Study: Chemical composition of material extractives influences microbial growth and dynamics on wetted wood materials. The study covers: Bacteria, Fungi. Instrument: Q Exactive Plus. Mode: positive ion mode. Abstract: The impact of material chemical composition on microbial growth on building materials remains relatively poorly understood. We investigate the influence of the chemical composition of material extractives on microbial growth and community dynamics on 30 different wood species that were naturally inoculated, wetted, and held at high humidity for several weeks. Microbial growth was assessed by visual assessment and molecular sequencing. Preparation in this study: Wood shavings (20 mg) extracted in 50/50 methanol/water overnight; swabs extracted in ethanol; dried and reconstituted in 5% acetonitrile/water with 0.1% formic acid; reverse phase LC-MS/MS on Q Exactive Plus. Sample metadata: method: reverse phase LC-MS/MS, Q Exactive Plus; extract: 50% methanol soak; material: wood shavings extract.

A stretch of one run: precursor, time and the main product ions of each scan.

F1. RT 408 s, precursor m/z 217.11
{"m_z": [55.0542,69.0700,72.9368,83.0491,83.0851,89.0592,101.0593,111.0439,111.0804,111.1167,113.9634,127.0743,128.9506,129.0546,131.9497,155.0701,156.0732,157.9660,173.0807,174.0839,199.0961,217.1065],
 "abundance": [2,11,6,20,2,5,11,48,2,3,2,2,11,2,2,98,5,7,100,7,10,93]}

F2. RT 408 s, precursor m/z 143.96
{"m_z": [55.0543,56.9650,61.0074,69.0698,70.0125,79.0173,83.0854,84.9596,85.0643,85.9449,97.0650,97.1012,102.0129,103.9552,104.0085,107.0852,120.0232,121.9663,122.0192,126.9557,126.9723,140.9509],
 "abundance": [3,2,3,1,2,1,3,100,1,2,1,5,6,12,17,2,2,2,14,1,2,2]}

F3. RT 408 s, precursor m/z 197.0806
{"m_z": [55.0181,73.0284,93.0333,110.0362,125.0596,126.0630,149.0595,150.1427,151.0388,152.0422,179.0700,180.0731,197.0807],
 "abundance": [2,13,2,3,29,1,2,1,100,6,37,4,9]}

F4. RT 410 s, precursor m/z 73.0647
{"m_z": [51.5349,52.3553,53.6311,54.7956,57.8725,60.5255,64.8595,68.0137,69.3456,70.8211,71.0608,73.0646],
 "abundance": [41,42,40,52,38,48,62,56,45,47,48,100]}

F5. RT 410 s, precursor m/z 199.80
{"m_z": [55.9345,69.0697,70.9579,74.0963,88.9682,89.9398,96.9608,100.9555,107.9502,111.1166,113.9636,114.9714,117.9348,127.0227,128.9505,135.9453,136.0279,145.0337,149.0600,153.0439,158.9609,181.0873],
 "abundance": [8,12,19,2,9,3,29,3,5,4,2,8,22,9,100,14,15,3,8,4,35,3]}

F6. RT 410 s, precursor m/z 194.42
{"m_z": [69.0334,72.9366,81.0334,85.0281,89.0594,102.8737,109.0283,109.9589,113.0590,133.0867,135.0439,139.0395,140.1593,141.0544,145.8457,149.0600,153.9480,163.0394,163.0750,167.0337,177.0908,177.1644],
 "abundance": [2,3,100,3,15,3,40,10,5,3,11,4,3,5,3,6,5,6,37,13,24,6]}

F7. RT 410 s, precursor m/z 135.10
{"m_z": [55.0544,59.0492,73.0647,74.0679,75.0260,89.0596,107.0490,117.0908,118.0316],
 "abundance": [1,3,100,4,2,22,1,3,4]}

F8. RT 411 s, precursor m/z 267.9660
{"m_z": [84.0443,88.9731,95.9885,98.9839,177.0907,195.1014,240.8383],
 "abundance": [9,7,6,41,60,100,6]}

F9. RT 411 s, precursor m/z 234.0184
{"m_z": [68.9978,72.9371,83.0489,90.9475,100.1119,101.0592,102.9475,111.0440,113.9634,119.1152,131.9505,145.9661,149.9603,155.0701,173.0807,174.0841,175.9762,194.9405,199.0965,217.1068],
 "abundance": [2,3,8,2,10,3,3,25,2,2,2,3,3,44,64,2,3,4,10,100]}

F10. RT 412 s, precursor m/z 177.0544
{"m_z": [55.9346,70.9578,72.9371,75.0257,78.9967,81.0334,88.9684,89.9398,96.9608,106.9917,107.9502,113.9635,114.9712,117.9346,120.0806,128.9505,135.9451,141.9586,149.0231,150.0269,158.0027,158.9609],
 "abundance": [8,10,4,2,3,6,4,6,11,3,6,5,3,14,2,54,12,2,100,6,2,6]}

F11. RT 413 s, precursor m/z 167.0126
{"m_z": [56.9649,59.0492,73.0647,79.0541,84.9596,105.9628,107.0492,111.0205,113.9636,124.9562,125.9863,126.9552,126.9719,136.0281,140.9519,142.9670,143.9669,149.0239,149.0462,149.0593,149.1326,151.0397],
 "abundance": [4,3,10,2,100,11,2,6,13,6,5,3,2,4,2,5,2,6,3,20,2,2]}

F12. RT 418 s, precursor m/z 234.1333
{"m_z": [57.0698,57.9983,72.0452,72.9370,81.0333,83.0491,100.1118,101.0596,101.8875,102.9471,111.0440,113.9640,155.0699,173.0807,188.1283,189.0207,199.0974,217.1066,218.1102],
 "abundance": [2,1,2,5,3,4,6,4,2,2,21,2,34,58,3,5,4,100,4]}

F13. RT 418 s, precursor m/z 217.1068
{"m_z": [55.0544,69.0698,72.9370,83.0489,85.0647,89.0593,89.9395,101.0595,111.0439,111.1166,112.0474,113.9632,128.9506,129.0545,132.9941,155.0699,156.0735,158.9738,173.0806,174.0839,199.0963,217.1062],
 "abundance": [3,8,3,22,2,2,2,11,48,3,2,2,11,2,2,100,3,2,79,3,8,57]}

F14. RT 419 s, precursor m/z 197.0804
{"m_z": [55.0180,73.0283,93.0333,110.0363,113.9635,125.0595,126.0629,126.9550,137.0596,149.0595,151.0388,151.0741,152.0420,179.0700,180.0734,197.0805],
 "abundance": [2,14,2,3,1,30,2,2,1,3,100,4,5,38,3,8]}

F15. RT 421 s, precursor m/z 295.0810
{"m_z": [78.9947,82.8678,113.0233,115.0392,129.0181,133.0281,149.0236,157.0493,158.0531,168.0406],
 "abundance": [3,3,4,21,25,8,5,100,6,4]}

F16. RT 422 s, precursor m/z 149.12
{"m_z": [59.0493,65.0385,71.9290,72.9368,73.0647,74.0677,80.9924,85.9892,87.0436,89.9397,96.0329,104.0084,105.0331,107.9501,112.9556,121.0283,121.1011,122.0189,130.9662,131.0488,132.0032],
 "abundance": [58,3,3,3,100,3,4,2,3,26,3,22,7,3,5,47,2,17,39,5,49]}

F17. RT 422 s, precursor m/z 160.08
{"m_z": [55.9345,56.9423,72.9370,74.0418,75.0260,81.0334,89.9397,90.9475,92.0525,93.0365,97.9687,113.9635,114.9646,117.0708,117.9592,118.0317,127.9793,128.9504,130.9662,133.0650,136.0424,141.9585],
 "abundance": [3,8,22,3,30,6,3,2,30,3,22,100,2,2,2,45,2,10,2,14,10,15]}

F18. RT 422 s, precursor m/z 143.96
{"m_z": [55.0544,56.9648,61.0073,62.9290,69.0697,70.0124,83.0852,84.9374,84.9595,85.0646,85.9451,97.0646,97.1013,98.0598,102.0129,103.9552,104.0085,107.0852,120.0237,121.9660,122.0191,126.9716],
 "abundance": [6,1,5,2,2,4,2,2,100,2,3,2,4,2,8,14,16,1,2,2,15,2]}

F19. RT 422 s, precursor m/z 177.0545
{"m_z": [55.9347,70.9578,72.9371,78.9967,81.0333,88.9681,89.9398,96.9609,106.9919,107.9504,113.9635,114.9712,117.9346,118.0316,120.0804,128.9506,135.9453,149.0231,150.0262,158.0027,158.9612,159.9454],
 "abundance": [7,11,3,3,4,5,5,12,3,7,4,3,15,2,2,55,13,100,6,2,5,2]}

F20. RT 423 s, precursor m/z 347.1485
{"m_z": [72.9602,75.0259,91.1005,137.0594,153.0085,181.0867,286.2189],
 "abundance": [6,44,7,100,7,6,29]}

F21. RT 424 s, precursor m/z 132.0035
{"m_z": [60.0444,72.9371,73.0646,75.0259,78.9989,79.9965,83.9966,86.0600,87.0439,88.0042,89.0018,90.9475,91.0542,93.0362,97.0093,98.9613,105.0698,112.9664,113.9635,115.9640,117.9592],
 "abundance": [2,100,11,15,21,12,3,2,13,31,17,4,3,2,4,8,3,2,70,70,32]}

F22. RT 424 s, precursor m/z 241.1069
{"m_z": [73.0282,95.0491,99.0439,105.0336,117.0544,121.0646,123.0440,125.0595,139.0389,141.9585,151.0388,151.0751,167.0707,171.0652,179.0701,195.0653,197.0443,200.2008,223.0234,223.0599,223.0957,241.1077],
 "abundance": [20,6,11,6,18,6,10,34,21,24,53,53,12,18,8,100,30,9,7,11,35,7]}

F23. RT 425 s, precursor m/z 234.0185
{"m_z": [72.9370,83.0489,83.0857,89.0598,100.1120,101.0593,102.9477,111.0440,125.1487,137.0029,155.0701,173.0807,175.9767,189.0213,194.9404,199.0965,217.1067,218.1110],
 "abundance": [4,4,2,2,12,3,3,22,2,2,40,69,2,4,3,10,100,3]}

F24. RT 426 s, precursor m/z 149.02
{"m_z": [59.0494,71.9293,73.0647,78.9968,80.9926,84.9594,89.9398,93.0334,104.0085,105.0332,105.9626,107.9501,112.9555,121.0284,121.0648,122.0189,130.0079,130.9663,131.0490,131.9294,132.0035,149.0232],
 "abundance": [19,2,32,2,1,1,8,1,5,4,1,2,2,16,1,4,2,15,2,1,12,100]}

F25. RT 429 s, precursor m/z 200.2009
{"m_z": [55.9346,69.0699,70.9578,72.9370,88.9684,89.9399,96.9609,107.9504,113.9638,114.9717,117.9347,128.9506,129.9528,135.9452,137.9641,141.9585,155.9751,158.9609,159.9456,181.0859,182.0898,200.2005],
 "abundance": [11,7,20,4,7,8,26,9,5,6,23,100,3,17,12,4,3,17,6,5,3,14]}

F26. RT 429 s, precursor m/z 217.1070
{"m_z": [55.0544,69.0698,72.9370,83.0490,83.0855,85.0647,89.0230,89.0597,101.0595,111.0439,111.1165,112.0471,128.9506,129.0546,129.0700,133.9414,155.0700,156.0736,157.9665,173.0807,199.0965,217.1064],
 "abundance": [3,7,4,21,2,2,2,2,12,59,3,2,9,3,2,2,100,2,2,86,8,57]}

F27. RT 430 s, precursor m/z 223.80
{"m_z": [73.0646,89.0787,95.0806,106.8803,107.9640,113.9636,116.0127,119.1089,127.0562,129.8909,135.8348,137.9641,138.9613,141.9586,143.8615,149.0230,150.0267,150.8049,177.0546,215.7679],
 "abundance": [3,2,3,3,3,3,3,3,3,2,8,4,7,8,15,100,12,20,12,3]}

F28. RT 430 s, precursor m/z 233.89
{"m_z": [72.9371,75.9369,94.0181,100.1122,101.0593,111.0441,130.1573,131.9504,155.0701,163.9769,173.0806,175.9774,189.0221,198.9601,199.0968,217.1068],
 "abundance": [1,1,1,2,2,14,2,2,21,2,39,2,2,1,8,100]}

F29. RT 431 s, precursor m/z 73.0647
{"m_z": [55.0544,58.5672,64.2468,73.0647],
 "abundance": [42,7,8,100]}

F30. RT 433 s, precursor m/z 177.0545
{"m_z": [55.9346,70.9579,72.9369,75.0258,78.9967,81.0336,88.9684,89.9397,96.9609,106.9916,107.9504,113.9638,114.9713,117.9347,118.0316,120.0808,128.9507,135.9454,141.9578,149.0232,150.0267,158.9610],
 "abundance": [9,10,3,3,2,3,3,5,14,2,6,4,2,15,3,2,50,12,2,100,7,5]}

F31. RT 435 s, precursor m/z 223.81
{"m_z": [73.0645,97.9685,106.8827,109.0599,113.9636,116.0130,121.0269,127.0611,129.8872,132.0732,135.8380,137.9637,138.9637,141.9582,143.8526,143.8638,148.1413,149.0231,149.9117,150.0265,177.0542,182.9616],
 "abundance": [8,3,3,3,8,3,3,3,4,3,4,3,8,16,3,11,4,100,3,13,14,3]}

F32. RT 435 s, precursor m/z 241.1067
{"m_z": [73.0281,95.0491,99.0439,110.0361,117.0544,121.0641,123.0437,125.0594,141.9587,149.0600,151.0389,151.0751,153.0541,167.0700,181.0495,195.0651,196.0679,197.0443,223.0244,223.0609,223.0962,241.1081],
 "abundance": [12,21,21,10,11,7,28,65,12,22,73,35,13,8,13,100,9,8,7,7,32,8]}

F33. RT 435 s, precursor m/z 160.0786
{"m_z": [55.9344,56.9424,70.9576,72.9370,74.0419,75.0260,81.0333,90.9475,92.0525,97.9686,113.9635,114.9654,117.9344,117.9599,118.0317,119.0315,127.9790,128.9507,133.0646,135.9453,136.0423,141.9584],
 "abundance": [5,9,2,23,8,37,2,4,31,25,100,4,5,3,53,2,4,10,12,2,10,12]}

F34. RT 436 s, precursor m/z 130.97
{"m_z": [70.0126,71.9291,71.9399,72.9370,73.0646,74.0962,75.0260,78.9990,84.0806,88.0041,88.0754,88.1119,89.0598,89.9399,90.9476,98.9609,112.9667,113.0592,113.9636,115.9640,127.9793,130.9665],
 "abundance": [3,3,3,100,25,3,27,26,4,34,4,2,4,9,10,3,9,2,93,57,3,4]}

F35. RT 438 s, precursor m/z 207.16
{"m_z": [59.0492,60.8858,67.8974,68.9984,73.0647,74.9183,83.0883,84.9595,86.1091,100.0110,125.9861,149.0031,164.2004,197.0298],
 "abundance": [24,3,6,4,100,4,4,46,3,5,11,4,4,4]}

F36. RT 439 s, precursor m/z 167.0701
{"m_z": [59.0493,73.0648,79.0540,84.9597,85.9452,93.0699,105.9629,107.0489,107.0855,111.0205,121.1012,124.9562,125.9642,125.9859,126.9554,126.9718,135.0443,142.9671,149.0235,149.0448,153.0545,167.0702],
 "abundance": [3,6,3,100,2,3,8,3,3,4,4,4,3,4,3,3,7,4,19,3,2,19]}

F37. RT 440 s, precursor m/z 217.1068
{"m_z": [55.0543,69.0699,72.9369,83.0490,89.0593,96.9608,101.0595,111.0439,111.1166,113.9635,128.9508,129.0546,129.0696,131.9501,155.0701,156.0733,157.9654,173.0807,174.0848,199.0974,200.0498,217.1064],
 "abundance": [5,8,5,24,2,2,10,47,2,2,10,2,4,2,100,5,4,78,2,8,2,63]}

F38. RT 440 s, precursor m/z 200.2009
{"m_z": [55.9346,69.0698,70.9578,72.9371,74.0962,88.9683,89.9398,96.9608,100.9558,107.9504,113.9633,114.9713,117.9346,128.9505,129.9528,135.9452,136.0281,137.9638,141.9588,158.9607,159.9458,200.2008],
 "abundance": [8,7,19,4,3,7,9,26,3,7,5,7,20,100,4,16,3,8,3,17,5,13]}

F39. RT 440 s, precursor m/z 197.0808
{"m_z": [73.0284,81.0698,83.9297,93.0332,110.0364,113.9403,113.9636,119.0489,125.0596,126.9556,131.9509,137.0597,147.0439,148.0468,149.0598,151.0389,151.0751,152.0424,179.0337,179.0701,180.0739,197.0805],
 "abundance": [14,3,3,3,4,3,8,3,32,6,2,6,100,6,4,98,22,3,2,58,2,13]}

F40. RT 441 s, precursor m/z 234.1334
{"m_z": [69.0697,72.9369,83.0489,100.1120,101.0597,102.9479,111.0439,113.9636,117.9719,145.9655,155.0701,163.0047,173.0806,175.9766,189.0210,199.0968,207.0316,217.1068,218.1106],
 "abundance": [2,4,3,10,7,3,27,2,2,3,38,3,63,3,11,11,2,100,8]}

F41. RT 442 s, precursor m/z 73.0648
{"m_z": [55.0544,55.9008,73.0647],
 "abundance": [31,7,100]}

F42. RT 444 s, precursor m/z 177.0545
{"m_z": [55.9347,70.9579,72.9369,75.0258,78.9968,81.0334,88.9681,89.9397,96.9609,106.9919,107.9502,113.9636,114.9713,117.9346,118.0317,128.9506,135.9452,149.0232,150.0267,158.0027,158.9608,159.0803],
 "abundance": [7,8,3,3,3,4,4,5,12,3,6,3,3,14,2,47,11,100,5,2,5,2]}

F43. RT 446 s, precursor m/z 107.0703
{"m_z": [56.9646,74.0513,91.0540,93.1138,103.8466],
 "abundance": [32,45,100,48,47]}

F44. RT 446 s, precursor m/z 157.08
{"m_z": [56.9649,58.0760,69.0698,74.9375,75.0392,78.9970,93.9406,97.0646,105.9248,106.9920,107.9212,111.9683,115.9641,126.9548,147.9444,155.1877,157.0836],
 "abundance": [11,4,10,16,6,22,5,8,8,35,6,13,100,7,7,16,90]}

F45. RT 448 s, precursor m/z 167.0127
{"m_z": [73.0647,79.0541,84.9596,85.9452,93.0698,105.9630,107.0493,107.0856,109.0647,111.0207,121.1011,124.9563,125.9644,125.9861,126.9721,135.0439,142.9666,149.0234,149.0447,149.0962,149.1324,149.9528],
 "abundance": [7,3,100,3,1,7,3,5,3,5,4,4,2,5,3,3,5,14,4,4,2,3]}

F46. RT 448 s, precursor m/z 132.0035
{"m_z": [60.0443,69.0335,71.0490,72.9370,73.0645,75.0259,78.9989,79.9965,83.9965,87.0440,88.0041,89.0019,90.9476,91.0541,93.0366,98.0074,98.9611,105.0695,113.9636,114.0910,115.9640,117.9594],
 "abundance": [3,2,3,100,19,21,34,17,3,6,47,26,6,3,3,3,5,10,86,3,82,41]}

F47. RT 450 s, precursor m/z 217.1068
{"m_z": [55.0544,69.0698,72.9370,83.0490,83.0854,85.0644,89.0597,90.9475,101.0596,111.0439,111.0801,111.1165,127.0756,128.9506,129.0695,155.0701,156.0736,157.9661,173.0806,174.0842,199.0966,217.1063],
 "abundance": [3,6,3,22,2,2,3,2,11,54,2,2,2,10,2,100,4,2,88,6,6,62]}

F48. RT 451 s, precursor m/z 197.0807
{"m_z": [55.0180,73.0283,93.0331,95.0854,110.0360,113.9400,113.9636,115.9638,119.0490,125.0595,126.9553,137.0596,147.0438,148.0469,149.0598,151.0388,151.0750,152.0419,154.9667,179.0700,180.0737,197.0804],
 "abundance": [2,14,3,2,3,4,8,3,3,33,9,10,91,4,3,100,20,5,2,54,2,14]}

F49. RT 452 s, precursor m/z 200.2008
{"m_z": [55.9346,69.0699,70.9578,72.9371,88.9682,89.9397,96.9608,100.9557,107.9503,111.1166,113.9633,114.9714,117.9345,128.9505,129.9525,135.9451,137.9640,141.9351,141.9584,158.9607,159.9458,200.2006],
 "abundance": [11,6,18,4,8,7,23,3,9,2,5,7,22,100,3,18,11,3,4,18,4,11]}

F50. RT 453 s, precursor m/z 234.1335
{"m_z": [72.9371,83.0489,83.0851,100.1119,101.0597,102.9477,111.0439,113.9634,129.0543,131.9500,155.0699,163.0049,173.0806,174.0842,175.9762,181.8987,189.0207,199.0962,207.0312,217.1066,218.1109,228.9125],
 "abundance": [3,4,3,4,3,3,22,4,2,4,35,3,61,2,3,2,11,12,4,100,8,2]}

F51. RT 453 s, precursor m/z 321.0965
{"m_z": [106.8575,133.0282,135.0436,139.0388,140.0419,151.0385,153.0544,154.0580,163.0387,195.0647,209.0806,271.0034,296.7288],
 "abundance": [3,3,10,40,3,3,100,4,10,3,3,3,3]}

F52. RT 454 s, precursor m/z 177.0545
{"m_z": [55.9344,70.9576,81.0333,89.9398,96.9607,107.9502,117.9344,122.9905,126.1554,127.0594,128.9505,129.8882,131.8398,135.8355,135.9453,138.9644,143.8567,143.8690,149.0230,150.0264,150.8054,158.9609],
 "abundance": [6,8,3,2,10,3,11,3,7,2,41,2,5,6,8,5,10,3,100,7,20,2]}

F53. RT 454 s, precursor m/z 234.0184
{"m_z": [111.0439,155.0696,156.9603,161.1682,170.8915,173.0806,176.0226,183.0368,187.9328,193.0449,201.0949,203.8965,206.7561,211.0213,214.0367,217.1062,218.8018,220.2434,221.9833,225.2339,231.0844,231.9321],
 "abundance": [13,42,8,7,12,63,9,9,7,9,10,10,8,15,32,100,10,25,11,7,8,12]}

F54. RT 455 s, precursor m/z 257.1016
{"m_z": [137.0595,138.0507,139.0388,155.0335,161.0595,163.0753,193.0868,195.1019,203.0701,207.0659,221.0814,229.0951,239.0553,239.0911,249.9144],
 "abundance": [26,7,100,7,9,7,10,10,7,6,10,7,8,28,9]}

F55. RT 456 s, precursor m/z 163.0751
{"m_z": [55.0543,57.0700,72.9371,83.0856,84.9597,89.0595,100.9568,103.0542,105.0335,107.0858,115.8896,116.9520,117.0700,117.9593,119.9753,121.0647,121.9576,131.0488,135.1157,145.0647,146.0682,163.0754],
 "abundance": [8,13,2,2,16,18,3,5,47,2,2,3,11,4,3,12,3,25,2,100,9,37]}

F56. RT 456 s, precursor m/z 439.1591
{"m_z": [77.0383,77.0544,95.0491,109.0157,123.0436,149.0604,151.0388,155.0702,163.1659,165.0545,167.0703,183.0649,184.0688,195.0655,203.0707,225.0762,363.4198,431.9121],
 "abundance": [6,5,24,6,46,11,48,100,7,9,85,93,7,7,11,8,8,7]}

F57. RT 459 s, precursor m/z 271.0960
{"m_z": [91.0540,119.0488,137.0596,153.0699,155.0852,165.0694,174.9021,179.0708,181.0497,181.0652,183.0805,184.0853,193.0640,202.2110,211.0753,212.0834,221.0601,228.0787,239.0721,242.0938,245.7240,271.0942],
 "abundance": [9,16,100,10,7,50,4,6,4,6,70,5,29,4,99,8,19,5,4,8,4,38]}

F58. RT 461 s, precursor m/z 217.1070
{"m_z": [55.0542,67.0537,69.0700,72.9369,83.0490,85.0644,89.0594,101.0595,111.0439,111.1160,127.0751,128.9505,129.0542,129.0695,155.0700,156.0741,157.9655,169.0130,173.0806,174.0838,199.0963,217.1064],
 "abundance": [6,2,8,4,25,4,5,11,53,2,2,6,2,2,100,8,2,2,78,6,6,58]}

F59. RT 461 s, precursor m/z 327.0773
{"m_z": [98.9841,151.0390,194.8946,267.9657,327.0769],
 "abundance": [100,25,6,7,35]}

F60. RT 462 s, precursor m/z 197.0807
{"m_z": [73.0282,81.0699,82.0364,83.9294,85.9452,95.0852,110.0363,113.9403,113.9636,115.9638,125.0596,126.9550,137.0596,137.1321,147.0437,151.0387,151.0750,152.0427,164.0785,179.0698,180.0732,197.0808],
 "abundance": [16,3,2,3,3,6,3,6,9,3,33,8,12,2,29,100,9,6,2,41,2,12]}

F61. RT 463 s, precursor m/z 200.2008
{"m_z": [55.9345,69.0697,70.9576,88.9685,89.9396,96.0411,96.9607,97.8931,107.9502,117.0454,117.9345,126.1532,128.9505,131.8422,134.8293,135.9451,137.9636,141.9587,158.9608,159.9458,169.0132,200.2008],
 "abundance": [7,6,17,4,5,4,25,4,6,4,22,24,100,15,4,18,13,4,21,5,11,14]}

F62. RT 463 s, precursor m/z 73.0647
{"m_z": [54.5630,61.4082,62.4071,63.3217,64.8668,69.9115,70.4813,71.3668,73.0647],
 "abundance": [36,39,32,35,38,40,62,34,100]}

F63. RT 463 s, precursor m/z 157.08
{"m_z": [56.9650,69.0699,74.9374,78.9969,106.9919,107.9190,108.0737,109.0182,110.1275,111.0799,111.9684,115.8794,115.9639,117.0949,126.9555,134.8955,135.0038,139.1118,155.1891,157.0834],
 "abundance": [12,7,12,9,15,8,6,6,6,7,8,6,100,6,7,7,7,8,19,81]}
